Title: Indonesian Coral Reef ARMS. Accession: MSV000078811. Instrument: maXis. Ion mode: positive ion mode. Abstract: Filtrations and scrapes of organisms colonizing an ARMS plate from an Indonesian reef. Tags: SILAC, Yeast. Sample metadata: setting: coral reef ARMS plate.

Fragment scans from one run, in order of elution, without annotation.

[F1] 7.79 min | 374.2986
95.0878 0.208; 101.0233 0.165; 107.0911 0.277; 110.1047 0.195; 121.1010 0.195; 141.0216 0.221; 149.1089 0.203; 151.1452 0.160; 156.0638 0.203; 161.1166 0.177; 184.0317 0.177; 184.9482 0.203; 187.0491 0.242; 192.0692 0.190; 215.0618 0.186; 217.0600 0.195; 221.0485 0.208; 224.1606 0.173; 227.0664 0.186; 228.9869 0.234; 233.0740 0.195; 242.0775 0.286; 245.0720 0.190; 245.1250 0.177; 250.1424 0.165; 263.1226 0.165; 264.9132 0.165; 271.0778 0.199; 282.1434 0.221; 287.2209 0.182; 288.9269 0.173; 289.1299 0.182; 289.2078 0.173; 328.1648 0.173; 372.2736 0.195; 374.3002 1.000

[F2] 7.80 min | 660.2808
120.0519 0.266; 127.0734 0.329; 135.0474 0.364; 151.0327 0.294; 165.1023 0.350; 167.0619 0.308; 169.0797 0.280; 211.0961 0.322; 215.1289 0.301; 249.1864 0.392; 258.9573 0.336; 262.2119 0.371; 277.1145 0.287; 291.2252 0.266; 306.1772 0.545; 307.1357 0.399; 307.2194 0.280; 309.1698 0.308; 310.1708 0.322; 330.1689 0.322; 333.2762 0.308; 347.2705 0.294; 374.2993 0.629; 376.3167 0.301; 421.3497 0.322; 447.2917 0.280; 447.3721 0.329; 450.1084 0.294; 495.2588 0.518; 520.9415 0.301; 599.3477 0.315; 599.4651 0.280; 607.3928 0.301; 657.3156 0.308; 657.4420 0.469; 660.2823 1.000

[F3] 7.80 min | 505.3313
101.0613 0.345; 123.0383 0.283; 137.1394 0.303; 161.0863 0.283; 166.0909 0.283; 177.0944 0.365; 218.1492 0.400; 223.1248 0.352; 227.0574 0.297; 245.0876 0.393; 247.0545 0.276; 249.0670 0.303; 273.1232 0.338; 277.1111 0.372; 279.1093 0.324; 291.1878 0.290; 293.2258 0.283; 303.6922 0.276; 313.1970 0.283; 340.0609 0.372; 349.1535 0.297; 349.2614 0.317; 357.1426 0.352; 359.2785 0.297; 362.0378 0.303; 365.1536 0.303; 392.8458 0.303; 395.3033 0.310; 405.2383 0.338; 415.2748 0.297; 416.2502 0.283; 501.2743 0.283; 503.2711 0.627; 503.3338 1.000; 503.4057 0.290; 505.3383 0.704

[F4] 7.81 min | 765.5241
117.0854 0.238; 163.8469 0.265; 176.1427 0.212; 177.1029 0.245; 221.0728 0.245; 226.9497 0.258; 287.9474 0.232; 288.8972 0.192; 289.0968 0.318; 304.8873 0.245; 310.1646 0.225; 317.2432 0.311; 326.1317 0.238; 331.1072 0.265; 343.1887 0.351; 346.2855 0.192; 353.2611 0.258; 361.2855 0.205; 393.2177 0.192; 407.2250 0.265; 419.2454 0.305; 420.3301 0.199; 459.2170 0.232; 512.8340 0.265; 553.2744 0.238; 562.8047 0.225; 590.4177 0.232; 631.4054 0.245; 637.8685 0.212; 660.7663 0.285; 669.7316 0.199; 707.4927 0.199; 709.5164 0.205; 740.2521 0.258; 763.5721 0.232; 765.5343 1.000

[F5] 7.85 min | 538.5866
112.1148 0.167; 115.0760 0.203; 122.0712 0.199; 131.0303 0.207; 135.0453 0.256; 151.1137 0.150; 151.1455 0.146; 177.1001 0.240; 183.0655 0.203; 212.0953 0.187; 219.0943 0.195; 221.1140 0.150; 235.1208 0.179; 239.1143 0.175; 240.9181 0.146; 253.1265 0.159; 259.9228 0.150; 264.9559 0.167; 276.0624 0.179; 295.1586 0.159; 302.2931 0.167; 311.1186 0.219; 313.1546 0.159; 316.9488 0.203; 327.2575 0.159; 329.1541 0.224; 329.2227 0.203; 347.2378 0.203; 349.1634 0.163; 371.3340 0.171; 374.2431 0.159; 462.8706 0.159; 520.6337 0.240; 535.4242 0.195; 536.4010 0.159; 538.5878 1.000

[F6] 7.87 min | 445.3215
71.9442 0.645; 122.0688 0.750; 123.0471 0.579; 123.1172 0.698; 138.0639 0.632; 139.0807 0.553; 165.0639 0.527; 179.0572 0.618; 181.0817 0.645; 187.0518 0.527; 188.0140 0.618; 191.0665 0.684; 193.0856 0.579; 195.0654 0.763; 197.0692 0.527; 205.0841 0.632; 211.0151 0.632; 218.0757 0.540; 223.0534 0.658; 237.0991 0.684; 237.9795 0.553; 261.1816 0.737; 273.1857 0.566; 277.1410 0.618; 303.8622 0.645; 307.1985 0.632; 316.1974 0.632; 343.1288 0.579; 359.3087 0.553; 365.1384 0.605; 377.1860 0.566; 387.2366 0.513; 406.2125 0.527; 419.7987 0.777; 443.3099 1.000; 445.3180 0.592

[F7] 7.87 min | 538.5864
95.0858 0.897; 122.0314 0.691; 123.1111 0.574; 125.0577 0.618; 131.0665 0.926; 135.0821 0.691; 169.0797 0.662; 179.0652 0.574; 181.0817 0.559; 220.9716 0.574; 223.0980 0.603; 235.1357 0.647; 251.1382 0.735; 253.1039 0.559; 263.1216 0.882; 265.8795 0.647; 268.2539 0.632; 282.3113 1.000; 286.3044 0.618; 301.9708 0.765; 310.9074 0.750; 317.2033 0.632; 321.1289 0.603; 345.1485 0.779; 348.8746 0.618; 365.2183 0.588; 392.4001 0.706; 404.4493 0.941; 419.2076 0.765; 434.8568 0.574; 435.2678 0.574; 438.2668 0.632; 457.3345 0.603; 516.3499 0.618; 535.3337 0.618; 536.2594 0.735

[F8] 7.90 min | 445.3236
127.1163 0.879; 128.1146 0.741; 155.1158 0.638; 179.1089 0.758; 196.1487 0.827; 199.0753 0.776; 216.1758 0.621; 222.8964 0.758; 227.0460 0.810; 237.1457 1.000; 253.1583 0.672; 262.1546 0.758; 264.2049 0.758; 265.2152 0.776; 277.2245 0.690; 297.8731 0.741; 309.0894 0.672; 319.1852 0.724; 319.8754 0.672; 321.1306 0.914; 333.2655 0.914; 335.1795 0.638; 349.0800 0.758; 360.2496 0.690; 363.1870 0.638; 369.0977 0.845; 369.3081 0.793; 375.2335 0.621; 382.2326 0.690; 388.2957 0.655; 390.2002 0.690; 400.2170 0.793; 431.2337 0.621; 436.3325 0.707; 440.8969 0.724; 443.2068 0.690

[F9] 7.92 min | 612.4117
117.0938 0.270; 121.0989 0.270; 125.1357 0.311; 133.0794 0.277; 140.1391 0.270; 157.1024 0.318; 172.1005 0.270; 227.1716 0.277; 233.1562 0.318; 233.1765 0.541; 235.7894 0.304; 241.1898 0.277; 263.1154 0.263; 275.7050 0.419; 279.1062 0.304; 279.1280 0.263; 283.1106 0.291; 291.1575 0.263; 307.1429 0.263; 314.1765 0.324; 333.1523 0.372; 335.2226 0.318; 347.1706 0.270; 353.2567 0.365; 377.3022 0.284; 409.2994 0.311; 445.2952 0.263; 498.1558 0.291; 515.8528 0.284; 537.2858 0.291; 551.1826 0.344; 567.3835 0.270; 578.7374 0.318; 579.4223 0.297; 610.3221 0.297; 612.4154 1.000

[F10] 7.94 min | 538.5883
123.0771 0.202; 149.1285 0.149; 161.0536 0.176; 169.0954 0.198; 177.0946 0.149; 179.0973 0.198; 183.1015 0.164; 193.0775 0.179; 209.0797 0.153; 220.9333 0.156; 226.8147 0.214; 235.1389 0.156; 238.1087 0.191; 268.1238 0.153; 282.3144 0.195; 308.1763 0.160; 323.1403 0.164; 324.3579 0.164; 333.1887 0.206; 335.2154 0.168; 345.3374 0.187; 351.9412 0.156; 353.2605 0.164; 354.8972 0.187; 375.2715 0.160; 376.3132 0.149; 381.4075 0.240; 403.1938 0.160; 441.2933 0.153; 446.3290 0.160; 447.3554 0.160; 465.4558 0.153; 469.6950 0.149; 535.2993 0.149; 536.2852 0.156; 538.5876 1.000

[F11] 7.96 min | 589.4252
107.9582 0.224; 147.1230 0.235; 157.0852 0.268; 161.1321 0.251; 163.1139 0.251; 176.0396 0.240; 181.1115 0.295; 185.1137 0.257; 194.0857 0.229; 197.1534 0.240; 216.9285 0.224; 259.0475 0.229; 263.1178 0.257; 267.0855 0.481; 281.1152 0.229; 294.1644 0.273; 300.1295 0.284; 305.1200 0.273; 313.2075 0.229; 333.1637 0.229; 333.2327 0.224; 347.1488 0.219; 358.0919 0.229; 359.2264 0.219; 361.2740 0.219; 377.1945 0.333; 388.0878 0.240; 395.2211 0.306; 419.2818 0.262; 426.3168 0.224; 457.2101 0.229; 463.3247 0.229; 473.3433 0.229; 528.3050 0.246; 587.3118 0.235; 589.4236 1.000

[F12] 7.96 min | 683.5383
107.9664 0.284; 123.0407 0.343; 173.0394 0.358; 206.1548 0.396; 226.9469 0.284; 265.2152 0.373; 267.1765 0.306; 277.1084 0.284; 277.2112 0.478; 279.1199 0.403; 291.9633 0.276; 295.1074 0.366; 295.1692 0.410; 309.1733 0.410; 317.1225 0.373; 329.1722 0.284; 331.1576 0.313; 334.2872 0.276; 349.2026 0.381; 350.3081 0.313; 353.2682 1.000; 354.2653 0.321; 355.2689 0.306; 361.2815 0.284; 375.2180 0.321; 376.3523 0.343; 401.2822 0.306; 437.3141 0.291; 469.0057 0.291; 487.4202 0.366; 523.7402 0.358; 529.2433 0.373; 572.7733 0.328; 595.2925 0.396; 613.3613 0.336; 683.5471 0.418

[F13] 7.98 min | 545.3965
109.0256 0.083; 119.0943 0.079; 123.0427 0.081; 163.1059 0.108; 165.1125 0.071; 169.0823 0.073; 193.0856 0.098; 206.8866 0.077; 207.1787 0.075; 211.1568 0.073; 221.1846 0.100; 281.1680 0.104; 293.1338 0.073; 306.7172 0.077; 317.1466 0.077; 319.1737 0.075; 336.2289 0.098; 350.8925 0.073; 359.1087 0.079; 366.1660 0.077; 403.2334 0.070; 417.3269 0.081; 429.3335 0.075; 434.4708 0.112; 439.3883 0.073; 455.1346 0.077; 455.3257 0.083; 457.3623 0.085; 474.8764 0.079; 483.3655 0.095; 487.2653 0.070; 502.3533 0.083; 525.2934 0.089; 525.4257 0.091; 535.8929 0.075; 545.3990 1.000

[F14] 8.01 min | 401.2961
95.0840 0.595; 109.1006 1.000; 114.0853 0.554; 123.0429 0.541; 125.0557 0.486; 126.0593 0.568; 138.9073 0.486; 141.0927 0.648; 147.1138 0.622; 149.1262 0.608; 161.0563 0.595; 177.1610 0.500; 181.0766 0.541; 187.1474 0.527; 191.0008 0.770; 209.1490 0.595; 214.9513 0.486; 221.0903 0.486; 233.1595 0.730; 247.0456 0.568; 253.1043 0.514; 255.1127 0.486; 261.1017 0.568; 261.9547 0.514; 265.1081 0.770; 273.1533 0.554; 279.1730 0.622; 287.3024 0.852; 289.1338 0.514; 309.1137 0.703; 323.1764 0.527; 341.2125 0.486; 343.2105 0.486; 364.1775 0.581; 387.1119 0.500; 399.3547 0.676

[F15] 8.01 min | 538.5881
111.1139 0.122; 122.1108 0.119; 123.0363 0.114; 131.0690 0.114; 133.0979 0.104; 167.0751 0.119; 175.0296 0.117; 177.0550 0.155; 177.1106 0.137; 193.0832 0.104; 198.1103 0.109; 207.1733 0.098; 208.1083 0.104; 227.1808 0.148; 245.1410 0.124; 249.1868 0.111; 273.1862 0.098; 281.2019 0.114; 282.3197 0.218; 287.3139 0.104; 297.1657 0.101; 301.1038 0.106; 309.1350 0.106; 310.1293 0.150; 319.2454 0.257; 331.1830 0.127; 355.1787 0.104; 417.8158 0.117; 433.2321 0.127; 438.2884 0.101; 443.3543 0.137; 450.3879 0.101; 490.9328 0.104; 503.3271 0.109; 520.6177 0.117; 538.5905 1.000

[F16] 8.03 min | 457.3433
110.1175 0.103; 123.0430 0.075; 123.1092 0.079; 125.1025 0.085; 128.9495 0.089; 135.1148 0.079; 136.1184 0.083; 165.1180 0.093; 167.0366 0.099; 189.0447 0.079; 203.9745 0.079; 206.9959 0.077; 219.0650 0.111; 222.1423 0.095; 278.9072 0.079; 279.1965 0.087; 283.2664 0.224; 284.2542 0.099; 291.2429 0.081; 307.2481 0.073; 313.2005 0.117; 319.2741 0.107; 331.2593 0.083; 335.1795 0.075; 359.2341 0.075; 365.2382 0.079; 369.1418 0.095; 370.1998 0.101; 384.2471 0.075; 399.2198 0.091; 403.3463 0.081; 405.1311 0.073; 406.3459 0.073; 443.2823 0.091; 455.2971 0.077; 457.3490 1.000

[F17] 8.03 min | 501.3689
109.1007 0.128; 133.9582 0.138; 150.1221 0.131; 151.0404 0.164; 172.1217 0.144; 192.9478 0.125; 200.8907 0.134; 205.1555 0.200; 222.1038 0.180; 231.0855 0.141; 233.0837 0.148; 233.1110 0.154; 235.1280 0.167; 237.0721 0.138; 253.1805 0.174; 283.1547 0.134; 283.2652 0.138; 291.2293 0.128; 317.2077 0.134; 331.2665 0.134; 365.2344 0.167; 371.2614 0.141; 376.3563 0.134; 377.2140 0.131; 387.2140 0.154; 399.2993 0.187; 403.2384 0.157; 411.2029 0.184; 425.7706 0.144; 429.3758 0.148; 441.3639 0.157; 442.3943 0.138; 469.2775 0.190; 483.3117 0.128; 485.3660 0.148; 501.3752 1.000

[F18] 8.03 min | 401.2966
107.0811 0.286; 109.1028 0.240; 112.0811 0.331; 122.1021 0.253; 123.0342 0.279; 128.9631 0.338; 133.0659 0.299; 135.1148 0.234; 136.0046 0.299; 147.1156 0.273; 148.0685 0.279; 163.1088 0.247; 191.9180 0.253; 197.1255 0.383; 220.1445 0.273; 221.1082 0.253; 223.0986 0.279; 228.2262 0.292; 251.1199 0.279; 260.1379 0.344; 260.9911 0.305; 268.1959 0.325; 277.0290 0.377; 281.2155 0.253; 287.3127 0.247; 301.1627 0.240; 303.7137 0.299; 305.2001 0.221; 319.2172 0.240; 330.1155 0.253; 331.2013 0.253; 335.2414 0.240; 338.3389 0.227; 339.2144 0.260; 366.9786 0.253; 401.2977 1.000

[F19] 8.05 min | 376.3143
109.0962 0.887; 117.0699 0.170; 120.0814 0.943; 123.9782 0.830; 162.9152 0.924; 173.9748 0.321; 177.0572 0.717; 188.9866 0.566; 189.0879 0.717; 190.0827 0.943; 193.0827 0.812; 194.8345 0.566; 204.0648 0.585; 238.1298 0.755; 250.9677 0.321; 252.9264 0.698; 263.1117 0.698; 263.1634 0.698; 279.9610 1.000; 284.9819 1.000; 288.0308 0.585; 295.1099 0.717; 295.1817 0.773; 333.1700 0.660; 347.2516 0.660; 352.2282 0.189; 374.2074 0.642; 376.3110 0.604

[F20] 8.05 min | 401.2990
92.9667 0.259; 97.0658 0.259; 113.0627 0.191; 134.0545 0.185; 137.0600 0.253; 146.1128 0.236; 147.1177 0.214; 147.9929 0.253; 175.0686 0.174; 179.0677 0.202; 180.9342 0.230; 181.0788 0.152; 183.1201 0.343; 195.8777 0.152; 213.1192 0.180; 237.1142 0.157; 241.0750 0.298; 244.9783 0.169; 251.0560 0.185; 251.1254 0.152; 264.1329 0.191; 273.2546 0.253; 275.1299 0.214; 286.2029 0.214; 291.2216 0.185; 300.1367 0.253; 303.2065 0.169; 304.9210 0.292; 309.1584 0.230; 314.1583 0.169; 318.2390 0.191; 331.2075 0.427; 342.1964 0.242; 353.2973 0.180; 399.3099 0.169; 401.2971 1.000

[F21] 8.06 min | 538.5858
84.0091 0.164; 123.0779 0.160; 135.0796 0.213; 161.1291 0.184; 163.1108 0.164; 167.0695 0.160; 181.9745 0.172; 194.0796 0.168; 194.1240 0.168; 205.1581 0.164; 231.0938 0.188; 234.1172 0.205; 236.0948 0.168; 248.9380 0.205; 267.1075 0.172; 273.1706 0.209; 273.2052 0.188; 279.1257 0.188; 294.1328 0.164; 396.2929 0.172; 403.7888 0.184; 408.9968 0.201; 419.3295 0.172; 423.2021 0.193; 441.2967 0.164; 443.8550 0.176; 452.0102 0.217; 465.2274 0.188; 476.3127 0.164; 477.3036 0.180; 479.2406 0.184; 479.2685 0.172; 520.5645 0.184; 535.3582 0.193; 536.4087 0.180; 538.5899 1.000

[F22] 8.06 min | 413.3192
113.0606 0.105; 119.0508 0.115; 123.0360 0.110; 139.0712 0.097; 141.0924 0.155; 155.0706 0.126; 161.0584 0.118; 161.0887 0.123; 161.1316 0.102; 179.1103 0.110; 179.1370 0.115; 184.0639 0.089; 193.1546 0.097; 196.1202 0.110; 199.0241 0.097; 206.1485 0.121; 213.0959 0.089; 221.0779 0.110; 253.1575 0.097; 277.1341 0.100; 277.2567 0.121; 291.1842 0.115; 293.1438 0.102; 295.0313 0.092; 310.9879 0.142; 313.2019 0.142; 314.2077 0.123; 332.0774 0.118; 349.1904 0.100; 362.0905 0.155; 372.1604 0.100; 373.1570 0.115; 373.2224 0.144; 403.2331 0.097; 411.3993 0.123; 413.3175 1.000

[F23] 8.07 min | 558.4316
117.0914 0.075; 127.1114 0.060; 149.1283 0.069; 175.1318 0.065; 187.0952 0.076; 203.1815 0.059; 216.9211 0.069; 219.1379 0.076; 234.1507 0.059; 235.1324 0.059; 238.0468 0.073; 251.1253 0.075; 256.2611 1.000; 257.2661 0.224; 261.1460 0.075; 265.0653 0.063; 278.1755 0.062; 292.2278 0.060; 327.2134 0.077; 330.8851 0.089; 333.2916 0.065; 347.1775 0.063; 357.2326 0.060; 368.8939 0.065; 370.9380 0.070; 374.3152 0.063; 377.2900 0.059; 388.9183 0.060; 398.8566 0.060; 419.3539 0.065; 429.3290 0.065; 459.3253 0.067; 518.2914 0.066; 555.2689 0.122; 556.3893 0.083; 558.4338 0.997

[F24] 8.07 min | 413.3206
95.0857 0.157; 101.0592 0.140; 109.1024 0.104; 121.0614 0.112; 123.1120 0.132; 133.0976 0.129; 137.1299 0.154; 150.1313 0.090; 163.1490 0.143; 166.0164 0.137; 167.1029 0.070; 187.1497 0.120; 202.9858 0.123; 212.1324 0.076; 216.9337 0.098; 217.1038 0.087; 218.0814 0.092; 237.1020 0.090; 239.1167 0.134; 248.1191 0.112; 253.1353 0.151; 266.1032 0.073; 277.1739 0.171; 279.0492 0.151; 281.1945 0.134; 288.1389 0.104; 301.1395 0.148; 323.9202 0.081; 328.2691 0.118; 334.1625 0.109; 345.2036 0.098; 346.3361 0.090; 352.8859 0.106; 360.2748 0.092; 370.2369 0.073; 413.3197 1.000

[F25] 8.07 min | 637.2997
109.1024 0.228; 109.9961 0.219; 111.0695 0.243; 147.0743 0.257; 169.0485 0.214; 175.1344 0.238; 187.0952 0.214; 203.1503 0.214; 209.1110 0.243; 220.9980 0.223; 223.1959 0.219; 250.1736 0.320; 279.0027 0.219; 286.2029 0.243; 296.1228 0.233; 301.9463 0.262; 306.1421 0.248; 311.1458 0.204; 313.1185 0.219; 315.1574 0.233; 319.2197 0.209; 351.1681 0.228; 376.3164 0.257; 381.1348 0.209; 384.8937 0.262; 391.2572 0.306; 394.0785 0.432; 406.2923 0.219; 469.1077 0.219; 525.1887 0.529; 581.2384 1.000; 582.2410 0.335; 583.2604 0.267; 633.4353 0.228; 635.3067 0.233; 637.2927 0.480

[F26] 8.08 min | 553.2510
78.0302 0.285; 123.0833 0.409; 138.0614 0.292; 153.1188 0.343; 157.1196 0.365; 164.1445 0.285; 185.1267 0.321; 191.1021 0.285; 199.0521 0.365; 217.1976 0.401; 235.1676 0.336; 243.0910 0.328; 256.2540 0.343; 263.1214 0.299; 264.1296 0.321; 273.1394 0.372; 277.0215 0.292; 286.3039 0.299; 292.0849 0.292; 298.8864 0.285; 323.1255 0.336; 327.2854 0.336; 331.2980 0.343; 352.1796 0.321; 419.3091 0.416; 433.2599 0.328; 457.2044 0.299; 471.3650 0.299; 481.3081 0.314; 483.3101 0.336; 495.5641 0.292; 515.3187 0.321; 551.2861 0.431; 551.3329 0.577; 551.4574 0.321; 553.2541 1.000

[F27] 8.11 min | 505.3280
137.1302 0.222; 152.0865 0.261; 154.0911 0.217; 163.0706 0.239; 179.0628 0.294; 180.0736 0.256; 205.1557 0.239; 213.1168 0.311; 219.1708 0.261; 228.9813 0.261; 249.1145 0.233; 251.1259 0.233; 263.1317 0.267; 263.1543 0.306; 269.2249 0.283; 282.3077 0.256; 293.1376 0.233; 295.1140 0.217; 300.1409 0.233; 301.2090 0.228; 321.2043 0.222; 333.2798 0.278; 337.1607 0.311; 347.2339 0.222; 377.3373 0.239; 390.3100 0.261; 401.3697 0.250; 415.2890 0.256; 433.0414 0.261; 445.2235 0.278; 445.2390 0.239; 463.2087 0.278; 502.5058 0.267; 503.2656 0.250; 503.3133 0.328; 505.3275 1.000

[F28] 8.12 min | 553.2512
133.0795 0.134; 151.1454 0.166; 171.0604 0.134; 177.0100 0.130; 179.1028 0.140; 193.0776 0.143; 209.0788 0.179; 215.1731 0.156; 225.0737 0.150; 243.2654 0.199; 247.0799 0.166; 250.1127 0.134; 251.2048 0.173; 255.1539 0.156; 256.2622 0.156; 260.0735 0.140; 291.2256 0.173; 300.1409 0.147; 304.9669 0.140; 311.2940 0.150; 319.1458 0.134; 325.1544 0.156; 339.2288 0.137; 349.1578 0.127; 350.8818 0.156; 370.7741 0.182; 397.8406 0.130; 423.1786 0.176; 437.1182 0.199; 442.7540 0.160; 456.8694 0.137; 472.2957 0.147; 491.3165 0.130; 515.3968 0.160; 551.3383 0.130; 553.2545 1.000

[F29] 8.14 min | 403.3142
108.0532 0.113; 123.1157 0.101; 131.0028 0.136; 156.1211 0.118; 164.9158 0.145; 179.0707 0.110; 187.0193 0.130; 198.0120 0.133; 207.1044 0.104; 231.1426 0.127; 233.1198 0.159; 235.1450 0.104; 249.1458 0.110; 250.1773 0.121; 253.1674 0.130; 258.9799 0.136; 259.0984 0.121; 263.1154 0.113; 266.1362 0.107; 273.1465 0.101; 284.2605 0.133; 305.1517 0.153; 311.2903 0.139; 315.2216 0.104; 316.2303 0.139; 317.2461 0.139; 340.3527 0.116; 345.2338 0.101; 355.2122 0.127; 357.2339 0.142; 359.2637 0.182; 389.2408 0.136; 393.3157 0.107; 401.2167 0.243; 401.2960 0.171; 403.3153 1.000

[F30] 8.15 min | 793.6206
113.0629 0.134; 124.0383 0.134; 137.0067 0.127; 150.0840 0.127; 157.0825 0.137; 175.1295 0.127; 184.0696 0.302; 189.1101 0.143; 206.1460 0.185; 221.1742 1.000; 236.1567 0.350; 249.1678 0.220; 250.1747 0.854; 266.1730 0.506; 279.1660 0.156; 338.1406 0.127; 362.8452 0.124; 381.1821 0.131; 401.2179 0.124; 402.8501 0.146; 403.3132 0.258; 404.3118 0.385; 405.2105 0.131; 406.3773 0.134; 407.1891 0.191; 408.2089 0.127; 409.1867 0.124; 419.2975 0.153; 431.8698 0.182; 524.9791 0.140; 553.2514 0.143; 554.2616 0.124; 596.4238 0.137; 650.3591 0.156; 685.4416 0.146; 765.0508 0.124

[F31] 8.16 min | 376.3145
97.0248 0.181; 107.0829 0.175; 109.1025 0.213; 130.9937 0.225; 149.0118 0.325; 164.9208 0.225; 190.0802 0.231; 194.0771 0.238; 198.1576 0.231; 198.9569 0.306; 205.1127 0.262; 207.1129 0.213; 209.0422 0.194; 216.0700 0.194; 227.0875 0.225; 232.0754 0.206; 245.1439 0.250; 249.1080 0.225; 251.1150 0.231; 265.1045 0.300; 273.1661 0.337; 303.1722 0.225; 305.2412 0.225; 316.1904 0.219; 317.1290 0.244; 329.2042 0.231; 331.1789 0.244; 332.2192 0.225; 332.3099 0.294; 347.1779 0.356; 356.3120 0.219; 359.2296 0.375; 359.2598 0.200; 361.0993 0.181; 373.0460 0.231; 376.3112 1.000

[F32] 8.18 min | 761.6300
122.0535 0.085; 123.0781 0.080; 158.9639 0.080; 177.0839 0.089; 207.0986 0.099; 236.1702 0.202; 248.1194 0.082; 249.1614 0.085; 250.1787 0.093; 275.1203 0.111; 321.1789 0.142; 334.8400 0.093; 337.9538 0.095; 374.2233 0.091; 375.1710 0.101; 375.2504 0.101; 375.2790 0.087; 376.3137 1.000; 377.1575 0.089; 377.2170 0.087; 377.2650 0.082; 377.3174 0.225; 378.3144 0.120; 385.0543 0.107; 405.2144 0.089; 424.2843 0.089; 429.2883 0.093; 449.2560 0.082; 457.6818 0.099; 494.8029 0.089; 553.2620 0.138; 592.6479 0.095; 607.0670 0.089; 631.4440 0.087; 691.4940 0.118; 739.2729 0.126

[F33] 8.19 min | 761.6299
111.1137 0.127; 164.1039 0.103; 173.0835 0.120; 184.0703 0.176; 220.1676 0.131; 266.1611 0.082; 268.1757 0.084; 313.2068 0.084; 319.2200 0.080; 356.9922 0.086; 361.3073 0.090; 362.3105 0.153; 373.2982 0.097; 375.2904 0.082; 376.2627 0.080; 376.3181 1.000; 377.2704 0.092; 377.3188 0.308; 378.3253 0.082; 385.1714 0.084; 388.9736 0.086; 403.3192 0.125; 404.3180 0.150; 405.2199 0.099; 408.1684 0.082; 439.2007 0.093; 446.2950 0.095; 448.1807 0.090; 456.2053 0.080; 485.5885 0.103; 485.7946 0.080; 554.2565 0.131; 616.1038 0.084; 654.1353 0.101; 757.4391 0.093; 759.6483 0.095

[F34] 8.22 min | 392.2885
48.0524 0.825; 95.0821 0.619; 111.0844 0.524; 121.0968 0.762; 123.0384 0.682; 133.0956 0.730; 138.9190 0.651; 145.0660 0.635; 147.1108 0.698; 149.0557 0.651; 150.0098 0.825; 160.9931 0.730; 181.0793 0.651; 193.0804 0.587; 203.0146 0.587; 213.9078 0.603; 231.0943 0.666; 233.0743 0.571; 249.1068 0.793; 255.1507 0.555; 256.2519 0.555; 259.1915 0.571; 277.0983 0.825; 277.1433 0.619; 279.0033 0.619; 288.1227 0.698; 291.1509 0.524; 305.0677 0.889; 333.2143 0.920; 333.2434 0.619; 344.2805 0.555; 365.2644 0.651; 389.2456 0.698; 389.2961 0.920; 390.2439 1.000; 390.2981 0.603

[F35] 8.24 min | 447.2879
94.0794 0.280; 109.0631 0.173; 109.0942 0.196; 111.0466 0.209; 114.8731 0.178; 121.0989 0.196; 122.0271 0.182; 123.0892 0.187; 124.1203 0.182; 151.0328 0.178; 158.9589 0.182; 177.0901 0.173; 191.1326 0.244; 220.0732 0.191; 235.1398 0.200; 251.1320 0.178; 277.0650 0.204; 277.2141 0.196; 291.0658 0.236; 303.2209 0.187; 327.2031 0.338; 335.2263 0.209; 336.1635 0.191; 337.2079 0.213; 339.2138 0.169; 361.2583 0.227; 366.1206 0.249; 391.2303 0.222; 391.2697 0.227; 391.3799 0.200; 401.1634 0.178; 403.1858 0.222; 445.2658 0.333; 445.3162 0.542; 445.3725 0.196; 447.2921 1.000

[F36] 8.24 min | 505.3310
123.0869 0.231; 137.0952 0.306; 153.0132 0.238; 153.0969 0.281; 155.0734 0.269; 162.8900 0.269; 164.9202 0.256; 179.1000 0.312; 193.0775 0.238; 193.1106 0.238; 199.1114 0.381; 234.1176 0.306; 275.1105 0.300; 278.1008 0.456; 307.1464 0.238; 312.8831 0.419; 319.1882 0.344; 323.2262 0.250; 349.1463 0.238; 355.8024 0.300; 390.3293 0.231; 391.3327 0.250; 395.2324 0.244; 417.3102 0.244; 418.3403 0.250; 445.4128 0.269; 446.2995 0.244; 447.2972 0.300; 447.3724 0.319; 457.3030 0.262; 474.3304 0.319; 481.3089 0.256; 502.3579 0.281; 503.2061 0.262; 503.3654 0.612; 505.3308 1.000

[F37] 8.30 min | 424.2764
107.0811 0.477; 111.1050 0.614; 112.0263 0.545; 113.0567 0.466; 119.0859 0.511; 122.0647 0.432; 123.1159 0.455; 125.0981 0.511; 140.0970 0.432; 141.0928 0.511; 151.1464 1.000; 171.0007 0.659; 177.1252 0.545; 178.1002 0.455; 179.1083 0.523; 179.1456 0.420; 181.0741 0.477; 190.1684 0.648; 198.0475 0.545; 200.1804 0.466; 206.0863 0.432; 221.0994 0.523; 221.1201 0.432; 222.1335 0.614; 233.2265 0.511; 236.1322 0.511; 237.0844 0.705; 244.1419 0.466; 249.1242 0.455; 259.2367 0.500; 273.1272 0.443; 292.2322 0.432; 296.1924 0.455; 307.1121 0.455; 383.2568 0.443; 399.2317 0.477

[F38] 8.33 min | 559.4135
101.0572 0.074; 123.0801 0.076; 123.1154 0.074; 135.0033 0.091; 152.9760 0.079; 165.0893 0.077; 175.0343 0.088; 181.0440 0.074; 181.1190 0.079; 249.1045 0.069; 249.1830 0.082; 250.1800 0.131; 251.1272 0.118; 252.1767 0.068; 256.2573 0.172; 288.9208 0.131; 312.8825 0.068; 320.2482 0.069; 331.2219 0.072; 331.2617 0.069; 353.1327 0.076; 357.2438 0.087; 360.8417 0.072; 361.1253 0.069; 370.6621 0.068; 425.3791 0.068; 463.3361 0.080; 486.7159 0.094; 497.2713 0.068; 499.3908 0.068; 499.4529 0.068; 525.3294 0.088; 544.4177 0.080; 557.3738 0.140; 557.4336 0.074; 559.4120 1.000

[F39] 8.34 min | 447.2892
122.0995 0.128; 123.1132 0.155; 134.0084 0.219; 137.1276 0.138; 139.0994 0.135; 141.0853 0.175; 151.1451 0.151; 154.0709 0.155; 175.1081 0.131; 176.1975 0.155; 204.1160 0.175; 207.1327 0.138; 231.0847 0.125; 249.0636 0.125; 252.1451 0.148; 259.0275 0.141; 262.1505 0.162; 291.2215 0.135; 291.9556 0.162; 293.0381 0.222; 294.1465 0.199; 303.1926 0.128; 332.3240 0.135; 333.1154 0.141; 335.1929 0.192; 339.2242 0.155; 340.2808 0.128; 345.2924 0.148; 347.2627 0.192; 358.2678 0.128; 386.2850 0.128; 389.2323 0.128; 391.2296 0.162; 445.2785 0.178; 445.3287 0.162; 447.2878 1.000

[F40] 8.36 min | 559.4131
97.0620 0.253; 116.0837 0.237; 156.9777 0.253; 173.0731 0.258; 177.0880 0.242; 197.0776 0.237; 209.8805 0.237; 211.0962 0.242; 217.0747 0.226; 218.9232 0.300; 227.9461 0.237; 233.1045 0.237; 237.1084 0.258; 243.1565 0.247; 251.1330 0.268; 263.1476 0.226; 267.1208 0.232; 312.1371 0.237; 321.1469 0.290; 330.0281 0.226; 379.2570 0.242; 390.3041 0.290; 391.1987 0.237; 403.2816 0.226; 406.2568 0.237; 443.2646 0.290; 467.3383 0.226; 481.2215 0.263; 497.3564 0.226; 500.3927 0.247; 503.3667 0.274; 525.3439 0.284; 556.3705 0.237; 557.3482 0.258; 557.4033 0.463; 559.4145 1.000
